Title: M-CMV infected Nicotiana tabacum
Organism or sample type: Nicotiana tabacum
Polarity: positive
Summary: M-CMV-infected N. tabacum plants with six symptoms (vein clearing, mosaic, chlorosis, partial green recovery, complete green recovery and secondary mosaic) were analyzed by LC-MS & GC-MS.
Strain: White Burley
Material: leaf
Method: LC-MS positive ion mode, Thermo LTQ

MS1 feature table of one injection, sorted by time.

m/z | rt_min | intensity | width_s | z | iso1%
162.2 | 1.56 | 2.2e4 | 3 | - | -
306.2 | 1.56 | 1.4e4 | 1 | - | -
451.0 | 1.56 | 1.0e4 | 2 | 1 | 46
680.2 | 1.56 | 5.5e4 | 1 | 1 | 28
314.1 | 1.56 | 2.7e4 | 2 | - | -
375.3 | 1.56 | 2.6e4 | 2 | 1 | 31
165.1 | 1.56 | 2.4e4 | 8 | - | -
114.1 | 1.56 | 1.2e4 | 9 | - | -
302.2 | 1.57 | 2.2e4 | 2 | - | -
301.3 | 1.57 | 1.4e4 | 7 | - | -
192.1 | 1.57 | 1.2e4 | 6 | - | -
319.2 | 1.58 | 2.4e4 | 2 | 1 | 19
190.1 | 1.58 | 1.3e4 | 8 | - | -
261.2 | 1.58 | 1.2e4 | 2 | - | -
247.1 | 1.58 | 1.1e4 | 9 | - | -
254.1 | 1.58 | 1.0e4 | 14 | - | -
295.2 | 1.58 | 1.1e4 | 7 | - | -
225.2 | 1.58 | 1.1e4 | 17 | - | -
323.6 | 1.58 | 1.0e4 | 5 | - | -
296.1 | 1.58 | 1.0e4 | 5 | - | -
122.1 | 1.59 | 4.3e4 | 2 | - | -
152.1 | 1.59 | 2.7e4 | 6 | - | -
294.2 | 1.59 | 2.7e4 | 3 | - | -
189.1 | 1.59 | 2.6e4 | 2 | - | -
440.8 | 1.59 | 1.7e4 | 7 | - | -
239.1 | 1.59 | 1.3e4 | 3 | - | -
316.2 | 1.59 | 1.2e4 | 2 | - | -
207.1 | 1.59 | 1.1e4 | 7 | - | -
310.1 | 1.60 | 1.0e4 | 5 | - | -
146.1 | 1.61 | 2.6e4 | 4 | - | -
303.4 | 1.61 | 1.6e4 | 3 | - | -
240.2 | 1.62 | 4.1e4 | 2 | - | -
333.2 | 1.62 | 3.1e4 | 2 | 1 | 17
242.1 | 1.62 | 1.6e4 | 4 | - | -
203.1 | 1.62 | 4.8e4 | 2 | - | -
328.2 | 1.62 | 4.6e4 | 2 | 1 | 27
366.2 | 1.62 | 1.7e4 | 3 | - | -
258.2 | 1.62 | 1.3e4 | 3 | - | -
140.1 | 1.62 | 1.2e4 | 2 | - | -
233.2 | 1.62 | 1.1e4 | 7 | - | -
375.4 | 1.63 | 1.3e4 | 2 | - | -
226.1 | 1.64 | 1.9e4 | 4 | - | -
283.2 | 1.64 | 1.1e4 | 5 | - | -
235.2 | 1.64 | 1.0e4 | 9 | - | -
262.2 | 1.64 | 1.5e4 | 3 | - | -
230.2 | 1.65 | 4.1e4 | 2 | 1 | 21
271.2 | 1.65 | 2.0e4 | 2 | - | -
374.2 | 1.65 | 1.3e4 | 5 | - | -
189.1 | 1.66 | 2.6e4 | 2 | - | -
191.1 | 1.66 | 2.6e4 | 2 | - | -
317.3 | 1.66 | 2.5e4 | 3 | - | -
261.2 | 1.67 | 4.0e4 | 2 | - | -
371.2 | 1.67 | 1.9e4 | 2 | - | -
253.2 | 1.67 | 1.5e4 | 2 | - | -
119.9 | 1.67 | 1.3e4 | 4 | - | -
238.0 | 1.67 | 4.5e4 | 3 | - | -
213.0 | 1.67 | 4.3e4 | 2 | - | -
457.1 | 1.67 | 3.3e4 | 3 | - | -
458.2 | 1.67 | 2.2e4 | 2 | - | -
460.1 | 1.67 | 1.4e4 | 2 | - | -
485.6 | 1.67 | 1.0e4 | 3 | - | -
340.2 | 1.68 | 4.1e4 | 2 | - | -
381.2 | 1.68 | 2.8e4 | 1 | 1 | 19
459.1 | 1.68 | 2.7e4 | 2 | - | -
270.2 | 1.68 | 2.5e4 | 2 | - | -
375.3 | 1.68 | 1.5e4 | 3 | - | -
483.9 | 1.68 | 1.5e4 | 2 | - | -
275.2 | 1.68 | 1.2e4 | 3 | - | -
100.0 | 1.69 | 5.8e4 | 2 | - | -
398.3 | 1.69 | 2.0e4 | 2 | 1 | 24
175.1 | 1.69 | 1.5e4 | 3 | - | -
367.1 | 1.69 | 1.4e4 | 6 | - | -
322.3 | 1.69 | 1.3e4 | 2 | - | -
333.3 | 1.69 | 2.7e4 | 2 | - | -
234.1 | 1.69 | 2.3e4 | 7 | - | -
365.4 | 1.69 | 2.2e4 | 4 | - | -
395.2 | 1.69 | 1.7e4 | 5 | 1 | 34
160.2 | 1.69 | 1.6e4 | 22 | - | -
327.4 | 1.69 | 1.4e4 | 3 | - | -
252.2 | 1.69 | 1.1e4 | 2 | - | -
307.3 | 1.69 | 1.1e4 | 4 | - | -
326.2 | 1.70 | 2.8e4 | 2 | - | -
284.2 | 1.70 | 2.3e4 | 2 | - | -
217.1 | 1.70 | 1.8e4 | 12 | - | -
162.1 | 1.71 | 1.4e4 | 4 | - | -
292.2 | 1.72 | 1.0e4 | 5 | - | -
363.3 | 1.73 | 3.7e4 | 2 | - | -
206.1 | 1.73 | 3.6e4 | 2 | - | -
538.3 | 1.73 | 2.1e4 | 2 | - | -
428.4 | 1.73 | 1.6e4 | 1 | 1 | 44
372.2 | 1.73 | 1.5e4 | 2 | - | -
267.2 | 1.73 | 1.3e4 | 3 | - | -
214.2 | 1.73 | 1.2e4 | 6 | - | -
807.7 | 1.73 | 1.1e4 | 3 | 1 | 32
485.6 | 1.74 | 2.0e4 | 1 | 1 | 23
320.2 | 1.74 | 1.9e4 | 2 | - | -
134.1 | 1.74 | 1.6e4 | 11 | - | -
406.3 | 1.74 | 1.5e4 | 3 | - | -
330.2 | 1.74 | 1.3e4 | 2 | - | -
405.1 | 1.74 | 1.2e4 | 3 | - | -
293.1 | 1.74 | 1.2e4 | 2 | - | -
325.3 | 1.74 | 1.1e4 | 2 | - | -
335.3 | 1.74 | 1.1e4 | 2 | - | -
400.3 | 1.74 | 1.0e4 | 2 | 1 | 34
383.2 | 1.75 | 2.5e4 | 2 | 1 | 25
392.1 | 1.75 | 2.3e4 | 2 | - | -
352.1 | 1.76 | 1.7e4 | 3 | 1 | 31
321.2 | 1.76 | 1.7e4 | 2 | - | -
209.2 | 1.77 | 5.1e4 | 2 | - | -
287.2 | 1.77 | 4.8e4 | 3 | - | -
275.2 | 1.77 | 4.1e4 | 1 | - | -
262.0 | 1.77 | 2.4e4 | 2 | - | -
188.1 | 1.77 | 1.7e4 | 3 | - | -
455.4 | 1.77 | 5.0e4 | 2 | 1 | 24
128.0 | 1.77 | 4.2e4 | 2 | - | -
298.1 | 1.77 | 2.2e4 | 2 | - | -
361.2 | 1.77 | 1.7e4 | 2 | 1 | 36
303.4 | 1.77 | 1.6e4 | 3 | - | -
306.2 | 1.77 | 1.3e4 | 2 | - | -
131.1 | 1.77 | 1.2e4 | 12 | - | -
114.1 | 1.78 | 3.9e4 | 2 | - | -
406.4 | 1.78 | 1.2e4 | 2 | - | -
373.4 | 1.78 | 1.1e4 | 5 | - | -
403.8 | 1.79 | 4.6e4 | 2 | - | -
184.2 | 1.79 | 3.5e4 | 3 | - | -
237.1 | 1.79 | 3.0e4 | 4 | - | -
790.6 | 1.79 | 2.9e4 | 2 | 1 | 29
236.3 | 1.79 | 2.7e4 | 3 | - | -
281.2 | 1.79 | 2.3e4 | 5 | - | -
318.1 | 1.79 | 2.2e4 | 2 | - | -
465.5 | 1.79 | 1.5e4 | 2 | 1 | 34
324.1 | 1.80 | 1.2e4 | 15 | - | -
304.1 | 1.80 | 5.9e4 | 16 | - | -
374.2 | 1.80 | 2.6e4 | 2 | - | -
369.1 | 1.80 | 1.1e4 | 2 | - | -
307.2 | 1.81 | 2.7e4 | 3 | - | -
492.2 | 1.81 | 1.8e4 | 2 | 1 | 25
224.2 | 1.81 | 1.5e4 | 11 | - | -
461.1 | 1.82 | 4.5e4 | 3 | 1 | 30
190.1 | 1.82 | 3.6e4 | 2 | - | -
335.3 | 1.82 | 2.7e4 | 2 | 1 | 29
319.1 | 1.82 | 1.7e4 | 2 | - | -
645.7 | 1.82 | 1.4e4 | 2 | 1 | 39
286.1 | 1.83 | 5.4e4 | 2 | - | -
308.2 | 1.83 | 1.0e4 | 5 | - | -
177.2 | 1.83 | 1.7e4 | 3 | - | -
404.1 | 1.83 | 1.7e4 | 3 | - | -
310.1 | 1.83 | 1.5e4 | 3 | - | -
201.0 | 1.84 | 2.4e4 | 6 | - | -
219.1 | 1.84 | 2.3e4 | 2 | - | -
315.2 | 1.84 | 1.2e4 | 3 | - | -
250.2 | 1.84 | 1.0e4 | 4 | - | -
374.3 | 1.85 | 5.9e4 | 2 | 1 | 18
162.2 | 1.85 | 1.6e4 | 6 | - | -
185.1 | 1.86 | 6.0e4 | 2 | - | -
146.1 | 1.86 | 2.2e4 | 3 | - | -
481.4 | 1.87 | 2.5e4 | 1 | - | -
127.1 | 1.87 | 1.5e4 | 15 | - | -
521.5 | 1.87 | 1.5e4 | 2 | - | -
301.2 | 1.87 | 1.5e4 | 7 | - | -
232.2 | 1.87 | 1.3e4 | 3 | - | -
260.2 | 1.87 | 1.1e4 | 2 | - | -
303.3 | 1.88 | 6.2e4 | 2 | - | -
298.2 | 1.88 | 4.7e4 | 2 | 1 | 21
485.5 | 1.88 | 4.7e4 | 2 | 1 | 29
305.2 | 1.88 | 2.3e4 | 4 | - | -
393.1 | 1.88 | 1.5e4 | 2 | - | -
258.1 | 1.88 | 1.3e4 | 4 | - | -
457.3 | 1.88 | 5.4e4 | 1 | 1 | 27
454.1 | 1.88 | 3.5e4 | 1 | 1 | 26
313.2 | 1.88 | 2.3e4 | 2 | - | -
382.2 | 1.88 | 2.1e4 | 3 | - | -
743.3 | 1.88 | 1.8e4 | 1 | - | -
446.2 | 1.88 | 1.7e4 | 1 | - | -
745.4 | 1.88 | 1.6e4 | 3 | - | -
257.2 | 1.88 | 1.6e4 | 3 | - | -
464.1 | 1.88 | 1.4e4 | 1 | - | -
572.4 | 1.88 | 1.4e4 | 2 | 1 | 28
369.3 | 1.88 | 1.3e4 | 1 | - | -
522.8 | 1.88 | 1.3e4 | 2 | - | -
608.4 | 1.88 | 1.2e4 | 1 | - | -
361.2 | 1.88 | 1.1e4 | 4 | - | -
573.6 | 1.88 | 1.1e4 | 3 | - | -
447.2 | 1.88 | 1.0e4 | 3 | - | -
343.2 | 1.89 | 3.7e4 | 2 | - | -
451.0 | 1.89 | 3.0e4 | 2 | - | -
194.1 | 1.89 | 2.8e4 | 2 | - | -
370.4 | 1.89 | 1.8e4 | 2 | - | -
449.1 | 1.89 | 1.7e4 | 2 | - | -
445.3 | 1.89 | 1.5e4 | 3 | - | -
245.6 | 1.89 | 1.3e4 | 5 | - | -
439.1 | 1.89 | 1.2e4 | 2 | - | -
441.3 | 1.89 | 1.1e4 | 3 | - | -
450.2 | 1.90 | 1.7e4 | 2 | - | -
435.1 | 1.90 | 1.6e4 | 2 | 1 | 33
433.1 | 1.90 | 1.4e4 | 3 | - | -
307.2 | 1.90 | 1.1e4 | 3 | - | -
427.2 | 1.90 | 3.4e4 | 3 | 1 | 26
262.2 | 1.90 | 3.4e4 | 2 | 1 | 28
338.3 | 1.90 | 1.5e4 | 4 | - | -
337.1 | 1.90 | 1.4e4 | 2 | - | -
339.2 | 1.90 | 1.4e4 | 2 | - | -
188.1 | 1.91 | 5.8e4 | 2 | - | -
443.8 | 1.91 | 3.2e4 | 4 | - | -
297.0 | 1.91 | 2.1e4 | 3 | - | -
247.2 | 1.91 | 1.8e4 | 3 | - | -
311.3 | 1.91 | 1.6e4 | 2 | - | -
444.2 | 1.92 | 3.1e4 | 3 | - | -
443.2 | 1.92 | 1.2e4 | 3 | - | -
330.2 | 1.92 | 1.2e4 | 5 | - | -
225.1 | 1.93 | 2.6e4 | 3 | - | -
100.1 | 1.93 | 5.2e4 | 2 | - | -
227.2 | 1.93 | 2.0e4 | 3 | - | -
289.2 | 1.93 | 1.8e4 | 2 | - | -
270.2 | 1.93 | 1.4e4 | 3 | - | -
219.1 | 1.94 | 5.9e4 | 2 | 1 | 25
298.2 | 1.94 | 3.7e4 | 2 | 1 | 31
284.2 | 1.94 | 2.4e4 | 4 | 1 | 33
388.2 | 1.94 | 2.4e4 | 3 | - | -
374.2 | 1.94 | 1.8e4 | 2 | - | -
659.7 | 1.94 | 1.8e4 | 2 | 1 | 36
449.2 | 1.94 | 1.7e4 | 2 | - | -
597.6 | 1.94 | 1.2e4 | 2 | 1 | 55
354.2 | 1.94 | 1.0e4 | 2 | - | -
206.1 | 1.95 | 3.0e4 | 8 | - | -
221.2 | 1.95 | 2.8e4 | 2 | - | -
237.2 | 1.95 | 2.3e4 | 2 | - | -
246.2 | 1.95 | 2.3e4 | 2 | - | -
297.6 | 1.95 | 1.0e4 | 3 | - | -
105.1 | 1.95 | 4.5e4 | 3 | - | -
153.1 | 1.95 | 3.1e4 | 10 | - | -
244.1 | 1.95 | 2.2e4 | 3 | - | -
260.2 | 1.96 | 2.7e4 | 2 | - | -
464.2 | 1.96 | 1.3e4 | 2 | - | -
374.3 | 1.97 | 2.1e4 | 2 | - | -
512.2 | 1.97 | 1.4e4 | 4 | - | -
282.2 | 1.97 | 1.3e4 | 2 | - | -
408.1 | 1.97 | 1.2e4 | 3 | - | -
361.2 | 1.97 | 1.0e4 | 3 | - | -
455.4 | 1.98 | 2.7e4 | 1 | 1 | 27
385.1 | 1.98 | 2.2e4 | 3 | - | -
257.1 | 1.98 | 1.8e4 | 3 | - | -
138.1 | 1.98 | 3.4e4 | 2 | - | -
350.1 | 1.98 | 1.6e4 | 1 | - | -
627.6 | 1.99 | 2.6e4 | 2 | 1 | 33
207.1 | 1.99 | 1.1e4 | 18 | - | -
418.4 | 2.00 | 1.4e4 | 2 | - | -
342.1 | 2.00 | 1.0e4 | 3 | - | -
178.1 | 2.02 | 2.4e4 | 7 | - | -
469.2 | 2.02 | 2.3e4 | 2 | 1 | 16
386.1 | 2.02 | 1.5e4 | 2 | 1 | 43
328.2 | 2.02 | 1.1e4 | 2 | - | -
449.3 | 2.03 | 2.8e4 | 2 | 1 | 22
353.2 | 2.03 | 2.3e4 | 2 | 1 | 30
233.3 | 2.03 | 2.2e4 | 2 | - | -
473.0 | 2.03 | 1.1e4 | 2 | - | -
125.0 | 2.03 | 1.0e4 | 21 | - | -
182.1 | 2.04 | 4.3e4 | 3 | - | -
189.1 | 2.04 | 3.3e4 | 2 | - | -
309.3 | 2.04 | 3.2e4 | 2 | - | -
226.2 | 2.04 | 1.2e4 | 8 | - | -
217.1 | 2.04 | 2.6e4 | 4 | - | -
306.2 | 2.04 | 1.7e4 | 2 | - | -
140.1 | 2.05 | 2.0e4 | 2 | - | -
222.2 | 2.05 | 1.8e4 | 4 | - | -
231.2 | 2.05 | 1.2e4 | 4 | - | -
268.3 | 2.06 | 1.6e4 | 2 | - | -
346.2 | 2.06 | 1.3e4 | 3 | - | -
188.1 | 2.06 | 3.5e4 | 2 | - | -
261.2 | 2.06 | 1.9e4 | 2 | - | -
218.1 | 2.09 | 3.8e4 | 2 | - | -
265.2 | 2.09 | 1.3e4 | 2 | - | -
384.9 | 2.09 | 3.7e4 | 2 | - | -
341.1 | 2.09 | 3.4e4 | 2 | - | -
307.1 | 2.09 | 2.4e4 | 2 | - | -
385.7 | 2.09 | 2.2e4 | 2 | - | -
293.3 | 2.09 | 1.7e4 | 3 | - | -
319.2 | 2.09 | 1.6e4 | 2 | - | -
310.1 | 2.09 | 1.6e4 | 4 | - | -
440.7 | 2.09 | 1.2e4 | 6 | - | -
238.2 | 2.10 | 2.8e4 | 2 | - | -
257.1 | 2.10 | 2.2e4 | 2 | - | -
355.1 | 2.10 | 1.1e4 | 3 | - | -
121.1 | 2.10 | 1.0e4 | 14 | - | -
166.1 | 2.11 | 5.5e4 | 2 | - | -
256.2 | 2.11 | 1.4e4 | 10 | - | -
214.1 | 2.11 | 1.3e4 | 7 | - | -
266.2 | 2.11 | 1.2e4 | 10 | - | -
283.2 | 2.11 | 1.3e4 | 2 | - | -
384.2 | 2.12 | 3.2e4 | 2 | - | -
296.2 | 2.13 | 4.5e4 | 2 | 1 | 22
282.2 | 2.13 | 1.6e4 | 3 | - | -
247.2 | 2.13 | 2.7e4 | 2 | - | -
302.3 | 2.13 | 2.0e4 | 3 | - | -
295.1 | 2.13 | 1.7e4 | 3 | - | -
364.3 | 2.14 | 5.0e4 | 2 | 1 | 29
332.2 | 2.14 | 3.7e4 | 2 | 1 | 27
359.2 | 2.14 | 2.6e4 | 3 | 1 | 30
342.2 | 2.14 | 2.6e4 | 4 | 1 | 31
373.2 | 2.14 | 1.1e4 | 4 | - | -
212.1 | 2.15 | 5.4e4 | 2 | - | -
235.1 | 2.15 | 4.9e4 | 2 | 1 | 25
229.1 | 2.15 | 4.1e4 | 2 | - | -
257.1 | 2.15 | 2.9e4 | 2 | - | -
409.3 | 2.15 | 2.8e4 | 2 | 1 | 25
341.6 | 2.15 | 1.9e4 | 4 | - | -
230.1 | 2.15 | 1.9e4 | 3 | - | -
352.2 | 2.15 | 1.7e4 | 3 | - | -
160.2 | 2.15 | 1.6e4 | 10 | - | -
336.2 | 2.15 | 1.5e4 | 2 | - | -
228.2 | 2.15 | 1.5e4 | 3 | - | -
342.4 | 2.15 | 1.3e4 | 4 | - | -
258.1 | 2.16 | 1.0e4 | 4 | - | -
195.2 | 2.16 | 4.4e4 | 8 | - | -
386.2 | 2.16 | 1.4e4 | 2 | - | -
423.4 | 2.17 | 1.0e4 | 6 | 1 | 32
208.1 | 2.18 | 2.4e4 | 3 | - | -
294.2 | 2.18 | 1.8e4 | 5 | - | -
173.1 | 2.19 | 3.2e4 | 2 | - | -
301.2 | 2.19 | 5.5e4 | 4 | - | -
231.2 | 2.19 | 2.6e4 | 2 | - | -
158.1 | 2.20 | 2.2e4 | 3 | - | -
354.3 | 2.20 | 1.3e4 | 2 | - | -
245.1 | 2.21 | 2.2e4 | 2 | - | -
144.1 | 2.21 | 1.5e4 | 8 | - | -
483.3 | 2.21 | 1.5e4 | 2 | 1 | 50
292.3 | 2.21 | 4.5e4 | 2 | - | -
438.4 | 2.21 | 2.5e4 | 2 | - | -
439.2 | 2.21 | 2.5e4 | 2 | - | -
223.1 | 2.21 | 1.4e4 | 2 | - | -
177.1 | 2.21 | 1.4e4 | 3 | - | -
337.1 | 2.21 | 1.0e4 | 2 | - | -
146.1 | 2.22 | 2.3e4 | 5 | - | -
303.4 | 2.23 | 3.8e4 | 2 | - | -
307.3 | 2.23 | 3.7e4 | 4 | 1 | 21
330.2 | 2.23 | 2.0e4 | 2 | - | -
341.1 | 2.23 | 1.6e4 | 5 | - | -
890.3 | 2.24 | 6.0e4 | 2 | - | -
488.1 | 2.24 | 5.7e4 | 3 | 1 | 34
681.3 | 2.24 | 3.0e4 | 2 | - | -
682.3 | 2.24 | 2.2e4 | 2 | - | -
647.5 | 2.24 | 1.9e4 | 2 | - | -
892.3 | 2.24 | 1.6e4 | 2 | - | -
192.1 | 2.24 | 1.5e4 | 2 | - | -
685.3 | 2.24 | 1.2e4 | 2 | 1 | 47
684.2 | 2.24 | 1.1e4 | 2 | - | -
396.3 | 2.24 | 1.0e4 | 3 | - | -
496.1 | 2.24 | 1.0e4 | 3 | - | -
392.3 | 2.25 | 5.8e4 | 2 | - | -
441.1 | 2.25 | 2.9e4 | 3 | - | -
440.4 | 2.25 | 2.0e4 | 2 | - | -
600.1 | 2.25 | 1.3e4 | 3 | - | -
518.4 | 2.25 | 1.2e4 | 3 | - | -
82.2 | 2.25 | 1.2e4 | 3 | - | -
517.6 | 2.25 | 1.0e4 | 3 | - | -
387.0 | 2.25 | 5.5e4 | 2 | - | -
208.2 | 2.25 | 4.2e4 | 2 | - | -
487.0 | 2.25 | 1.9e4 | 2 | - | -
328.2 | 2.25 | 1.7e4 | 3 | - | -
367.4 | 2.25 | 1.5e4 | 2 | - | -
340.3 | 2.25 | 1.4e4 | 4 | - | -
594.3 | 2.25 | 1.3e4 | 2 | 1 | 42
503.7 | 2.25 | 1.1e4 | 3 | 1 | 34
472.3 | 2.25 | 1.0e4 | 2 | - | -
306.2 | 2.26 | 4.2e4 | 2 | - | -
414.1 | 2.26 | 2.5e4 | 2 | 1 | 41
351.5 | 2.26 | 1.2e4 | 8 | - | -
227.1 | 2.27 | 2.7e4 | 2 | - | -
267.3 | 2.27 | 1.4e4 | 2 | - | -
346.3 | 2.27 | 1.2e4 | 4 | - | -
338.2 | 2.28 | 1.6e4 | 2 | 1 | 37
746.2 | 2.28 | 1.3e4 | 2 | 1 | 34
366.2 | 2.28 | 1.2e4 | 7 | - | -
188.1 | 2.28 | 3.3e4 | 2 | - | -
385.3 | 2.28 | 2.9e4 | 2 | - | -
380.1 | 2.28 | 1.9e4 | 2 | - | -
381.2 | 2.28 | 1.0e4 | 3 | - | -
276.2 | 2.29 | 2.9e4 | 2 | 1 | 26
293.2 | 2.29 | 1.4e4 | 3 | - | -
134.1 | 2.29 | 1.3e4 | 23 | - | -
265.3 | 2.29 | 1.2e4 | 4 | - | -
289.2 | 2.29 | 1.1e4 | 5 | - | -
264.1 | 2.29 | 1.1e4 | 6 | - | -
342.2 | 2.30 | 2.6e4 | 2 | - | -
284.2 | 2.30 | 1.9e4 | 3 | - | -
882.8 | 2.30 | 1.8e4 | 2 | 1 | 40
157.1 | 2.30 | 1.6e4 | 24 | - | -
442.0 | 2.30 | 5.9e4 | 2 | - | -
255.4 | 2.30 | 1.5e4 | 2 | - | -
356.2 | 2.31 | 2.3e4 | 2 | - | -
261.3 | 2.31 | 1.9e4 | 2 | - | -
119.0 | 2.31 | 1.2e4 | 23 | - | -
303.3 | 2.32 | 2.1e4 | 3 | - | -
408.0 | 2.32 | 4.8e4 | 3 | 1 | 26
456.2 | 2.32 | 1.2e4 | 5 | - | -
599.6 | 2.33 | 4.5e4 | 2 | 1 | 51
208.1 | 2.33 | 2.4e4 | 2 | - | -
407.6 | 2.33 | 2.3e4 | 3 | - | -
296.1 | 2.34 | 2.3e4 | 4 | - | -
550.4 | 2.34 | 1.8e4 | 2 | 1 | 27
